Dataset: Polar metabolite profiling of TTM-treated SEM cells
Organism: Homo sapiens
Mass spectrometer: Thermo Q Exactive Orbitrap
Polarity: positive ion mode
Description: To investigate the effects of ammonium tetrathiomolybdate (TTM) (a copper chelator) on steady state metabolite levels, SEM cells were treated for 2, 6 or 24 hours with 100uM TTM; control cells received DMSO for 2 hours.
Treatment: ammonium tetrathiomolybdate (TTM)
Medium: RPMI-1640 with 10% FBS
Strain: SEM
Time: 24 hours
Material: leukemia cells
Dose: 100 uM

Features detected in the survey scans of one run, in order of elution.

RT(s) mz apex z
500 285.048 6.9e5 -
500 179.041 6.7e5 -
500 345.081 6.5e5 -
500 501.055 6.2e5 -
500 342.045 6.2e5 -
500 497.062 5.8e5 -
500 319.024 5.7e5 -
500 391.054 5.5e5 -
500 177.044 5.1e5 -
500 393.051 4.7e5 -
500 325.032 4.7e5 -
500 707.077 4.4e5 -
500 442.061 4.2e5 -
500 287.045 3.8e5 -
500 283.050 3.7e5 -
500 137.071 3.5e5 -
500 305.088 3.4e5 -
500 285.061 3.1e5 -
500 433.097 2.6e5 -
500 237.109 2.4e5 -
500 158.082 2.0e5 -
500 296.077 1.9e5 -
500 302.135 1.8e5 -
501 153.091 7.6e5 -
501 321.130 6.9e5 -
501 331.114 5.6e5 -
501 136.061 3.5e5 -
501 354.084 3.4e5 -
501 347.108 2.9e5 -
501 281.077 2.8e5 -
501 721.057 2.5e5 -
501 368.156 2.3e5 -
502 266.124 4.0e5 -
502 363.121 3.5e5 -
502 316.114 2.6e5 -
502 185.045 2.3e5 -
502 293.135 2.0e5 -
502 157.134 2.0e5 -
503 285.109 9.0e5 -
503 324.129 8.8e5 -
503 263.124 5.1e5 -
503 326.126 4.7e5 -
503 371.109 3.9e5 -
503 216.098 3.6e5 -
503 446.130 3.4e5 -
505 106.087 4.3e5 -
506 566.001 7.2e5 1
506 228.051 6.1e5 -
506 267.091 2.1e5 -
507 292.114 4.0e5 -
507 441.272 3.1e5 -
507 142.134 2.3e5 -
507 406.135 2.1e5 -
509 288.070 5.5e5 -
509 389.120 1.8e5 -
509 156.150 1.7e5 -
512 399.252 1.9e5 -
513 416.998 3.7e5 -
513 255.060 2.2e5 -
513 296.132 1.5e5 -
514 245.064 1.8e5 -
515 171.186 2.5e5 -
515 164.067 2.0e5 -
516 489.141 7.9e5 -
516 328.105 7.7e5 -
516 170.129 7.3e5 -
516 499.218 7.3e5 -
516 237.170 2.0e5 -
516 284.135 1.4e5 -
517 280.093 5.4e5 -
517 197.056 4.7e5 -
517 229.119 3.9e5 -
517 333.060 3.9e5 -
517 410.990 3.3e5 -
517 193.090 3.2e5 -
517 333.108 2.3e5 -
517 261.118 2.2e5 -
517 256.103 2.0e5 -
517 482.152 1.4e5 -
518 107.066 7.4e5 -
518 78.067 4.5e5 -
518 432.145 2.7e5 -
518 274.112 2.4e5 -
520 294.110 2.4e5 -
521 205.082 7.4e5 -
521 355.024 7.0e5 -
521 135.096 6.2e5 -
521 125.000 5.6e5 -
521 182.045 5.2e5 -
521 443.170 5.1e5 -
521 362.075 4.5e5 -
521 226.092 3.3e5 -
521 397.042 3.3e5 -
521 426.126 2.4e5 -
521 452.141 2.3e5 -
521 227.067 2.2e5 -
521 318.130 1.9e5 -
521 101.017 1.9e5 -
521 325.104 1.6e5 -
521 416.120 1.5e5 -
521 450.126 1.5e5 -
521 284.197 1.5e5 -
522 159.077 8.8e5 -
522 374.076 8.3e5 -
522 304.114 7.5e5 -
522 100.112 6.0e5 -
522 357.120 5.9e5 -
522 259.108 5.8e5 -
522 379.031 5.6e5 -
522 409.118 4.7e5 -
522 356.099 3.7e5 -
522 323.109 3.7e5 -
522 402.104 2.3e5 -
522 284.098 2.1e5 -
522 297.109 2.0e5 -
522 158.082 1.9e5 -
523 310.114 9.1e5 -
523 198.040 8.3e5 -
523 204.044 7.6e5 -
523 410.131 6.6e5 -
523 365.119 5.8e5 -
523 378.104 5.4e5 -
523 430.136 4.5e5 -
523 422.130 3.8e5 -
523 305.068 3.3e5 -
523 299.124 3.2e5 -
523 237.197 3.1e5 -
523 406.135 3.0e5 -
523 363.141 3.0e5 -
523 297.059 2.7e5 -
523 301.114 2.6e5 -
523 385.053 2.4e5 -
523 273.072 2.4e5 -
523 91.059 2.2e5 -
523 295.057 2.2e5 -
523 159.150 2.1e5 -
523 436.146 1.9e5 -
523 296.077 1.8e5 -
523 354.104 1.8e5 -
523 114.111 1.8e5 -
523 353.119 1.7e5 -
523 418.093 1.6e5 -
523 309.130 1.6e5 -
524 269.107 8.9e5 -
524 440.141 4.5e5 -
524 379.045 2.9e5 -
524 345.130 2.5e5 -
524 317.087 2.1e5 -
524 388.125 2.0e5 -
524 389.120 1.9e5 -
525 431.088 4.4e5 -
525 149.045 2.9e5 -
525 314.098 2.3e5 -
525 386.147 1.9e5 -
525 433.146 1.8e5 -
527 129.066 8.7e5 -
527 219.117 4.6e5 -
527 412.146 2.7e5 -
527 421.336 2.1e5 -
527 295.122 1.6e5 -
528 382.135 4.7e5 -
528 177.088 2.3e5 -
528 391.138 2.2e5 -
528 282.061 1.8e5 -
528 377.120 1.6e5 -
529 318.119 7.9e5 -
529 360.141 4.2e5 -
529 323.096 4.0e5 -
529 317.098 4.0e5 -
529 272.088 3.6e5 -
529 544.176 3.1e5 -
529 354.140 2.9e5 -
529 384.114 2.9e5 -
529 335.145 2.7e5 -
529 269.066 2.4e5 -
529 381.151 2.3e5 -
529 288.056 2.1e5 -
529 193.134 1.9e5 -
530 345.093 4.1e5 -
531 306.130 2.2e5 -
531 240.051 1.6e5 -
531 291.070 1.6e5 -
532 340.124 7.8e5 -
532 257.066 6.5e5 -
532 211.019 2.3e5 -
532 399.251 1.6e5 -
532 368.156 1.6e5 -
533 371.043 4.7e5 -
533 270.109 4.4e5 -
533 367.135 3.8e5 -
533 300.120 3.4e5 -
533 298.056 2.7e5 -
533 415.010 2.4e5 -
533 338.087 2.3e5 -
533 87.092 1.9e5 -
535 333.066 2.5e5 -
535 293.011 2.0e5 -
535 173.093 2.0e5 -
535 313.144 1.5e5 -
535 420.115 1.5e5 -
536 333.023 2.2e5 -
536 156.150 1.3e5 -
538 317.048 4.3e5 -
538 213.051 4.2e5 -
538 356.073 3.2e5 -
538 191.165 2.1e5 -
539 444.115 4.3e5 -
539 414.125 2.9e5 -
539 470.152 2.6e5 -
539 130.044 2.0e5 -
539 110.027 1.8e5 -
539 199.181 1.3e5 -
540 123.056 7.5e5 -
540 153.030 4.0e5 -
540 171.041 2.4e5 -
540 276.119 1.9e5 -
540 686.100 1.3e5 -
540 170.118 1.3e5 -
541 315.072 6.8e5 -
541 212.213 3.8e5 -
541 344.076 3.7e5 -
541 231.062 2.9e5 -
541 295.114 2.5e5 -
541 243.062 2.0e5 -
541 100.076 1.5e5 -
541 120.070 1.4e5 -
541 103.131 1.2e5 -
543 368.120 6.9e5 -
543 373.075 6.3e5 -
543 183.041 5.6e5 -
543 366.059 3.3e5 -
543 332.562 2.5e5 -
543 131.047 2.4e5 -
543 167.049 1.7e5 -
543 155.088 1.4e5 -
543 109.102 1.3e5 -
543 318.130 1.1e5 -
543 299.077 1.1e5 -
544 205.130 6.8e5 -
544 148.074 5.2e5 -
544 396.151 4.5e5 -
544 169.059 3.9e5 -
544 398.167 2.5e5 -
544 303.091 1.8e5 -
544 458.102 1.4e5 -
544 115.087 1.3e5 -
544 169.986 1.3e5 -
544 480.084 1.2e5 -
544 108.012 1.1e5 -
544 120.045 1.1e5 -
545 370.135 4.7e5 -
545 148.004 3.4e5 -
545 147.072 3.4e5 -
545 116.144 1.7e5 -
545 502.067 1.6e5 -
545 147.085 1.5e5 -
545 103.059 1.5e5 -
547 114.111 1.5e5 -
547 264.156 1.3e5 -
547 367.095 1.3e5 -
547 193.061 1.3e5 -
547 266.107 1.2e5 -
547 225.054 1.1e5 -
547 173.093 1.0e5 -
548 722.512 1.7e5 -
548 378.141 1.3e5 -
548 207.125 1.2e5 -
548 216.098 1.1e5 -
550 117.114 5.9e5 -
550 473.121 4.9e5 -
550 260.088 1.9e5 -
550 416.003 1.6e5 -
550 536.167 1.4e5 -
550 401.120 1.1e5 -
551 87.056 4.1e5 -
551 253.104 1.5e5 -
551 202.119 1.4e5 -
553 226.083 1.7e5 -
553 140.071 1.6e5 -
553 384.115 1.3e5 -
553 414.104 9.6e4 -
553 123.092 9.2e4 -
554 285.070 2.4e5 -
554 456.136 1.6e5 -
554 311.088 1.6e5 -
554 277.056 1.6e5 -
554 197.056 9.9e4 -
555 245.077 6.3e5 -
555 393.104 3.7e5 -
555 347.059 3.1e5 -
555 116.035 2.9e5 -
555 299.124 2.5e5 -
555 238.072 1.7e5 -
555 329.049 1.0e5 -
557 153.091 4.4e5 -
557 247.045 2.6e5 -
557 361.183 2.1e5 -
557 256.093 2.0e5 -
557 147.092 1.5e5 -
557 474.125 1.1e5 -
557 264.072 1.1e5 -
558 433.097 3.1e5 -
558 109.101 1.1e5 -
559 143.155 7.3e5 -
559 327.072 4.2e5 -
559 426.162 2.2e5 -
559 357.065 1.3e5 -
559 156.150 1.3e5 -
559 218.103 1.2e5 -
559 176.140 1.2e5 -
559 198.149 1.0e5 -
560 299.117 4.3e5 -
560 537.043 3.6e5 -
560 265.115 2.6e5 -
560 87.044 2.5e5 -
560 151.097 2.4e5 -
560 356.119 1.8e5 -
560 365.119 1.5e5 -
560 114.115 1.4e5 -
560 536.166 1.2e5 -
560 482.406 1.1e5 -
561 403.086 6.2e5 -
561 228.051 3.7e5 -
561 144.139 2.2e5 -
561 145.061 2.0e5 -
561 486.147 1.8e5 -
561 79.021 1.8e5 -
561 101.060 1.7e5 -
561 361.076 1.5e5 -
561 299.077 1.4e5 -
561 115.087 1.4e5 -
561 128.071 1.2e5 -
561 169.170 1.2e5 -
561 464.141 1.2e5 -
561 312.072 1.1e5 -
561 195.077 1.1e5 -
561 146.045 1.0e5 -
562 191.067 6.7e5 -
562 438.125 4.2e5 -
562 236.124 2.4e5 -
562 210.097 2.1e5 -
562 287.077 1.7e5 -
562 432.114 1.4e5 -
562 283.093 1.4e5 -
562 458.152 1.3e5 -
562 228.087 1.0e5 -
563 375.092 5.3e5 -
563 312.081 4.4e5 -
563 248.124 2.6e5 -
563 228.098 2.3e5 -
563 213.048 2.2e5 -
563 287.097 1.9e5 -
563 136.022 1.7e5 -
563 419.060 1.6e5 -
563 244.191 1.1e5 -
563 293.107 1.0e5 -
565 246.109 8.0e5 -
565 249.119 3.3e5 -
565 358.074 2.8e5 -
565 267.098 2.7e5 -
565 120.045 1.9e5 -
565 270.061 1.7e5 -
565 227.114 1.7e5 -
566 370.147 2.4e5 -
567 215.064 8.5e5 -
567 145.050 3.1e5 -
567 332.109 2.9e5 -
567 148.054 2.7e5 -
567 369.093 1.6e5 -
568 193.082 7.6e5 -
568 328.067 5.9e5 -
568 330.130 5.4e5 -
568 148.054 3.8e5 -
568 405.102 3.8e5 -
568 184.109 2.9e5 -
568 338.120 2.5e5 -
568 256.046 2.3e5 -
568 372.162 2.1e5 -
568 266.124 2.0e5 -
568 162.083 2.0e5 -
568 231.038 1.7e5 -
568 347.098 1.6e5 -
568 107.066 1.6e5 -
568 160.181 1.5e5 -
568 375.104 1.4e5 -
568 130.055 1.4e5 -
568 128.144 1.3e5 -
569 274.056 6.2e5 -
569 158.166 4.4e5 -
569 127.039 2.0e5 -
569 168.066 1.6e5 -
569 340.136 1.5e5 -
569 316.066 1.4e5 -
570 96.045 7.0e5 -
570 126.055 3.9e5 -
570 149.058 3.4e5 -
570 110.072 2.3e5 -
570 198.053 1.8e5 -
570 226.038 1.7e5 -
570 295.212 1.6e5 -
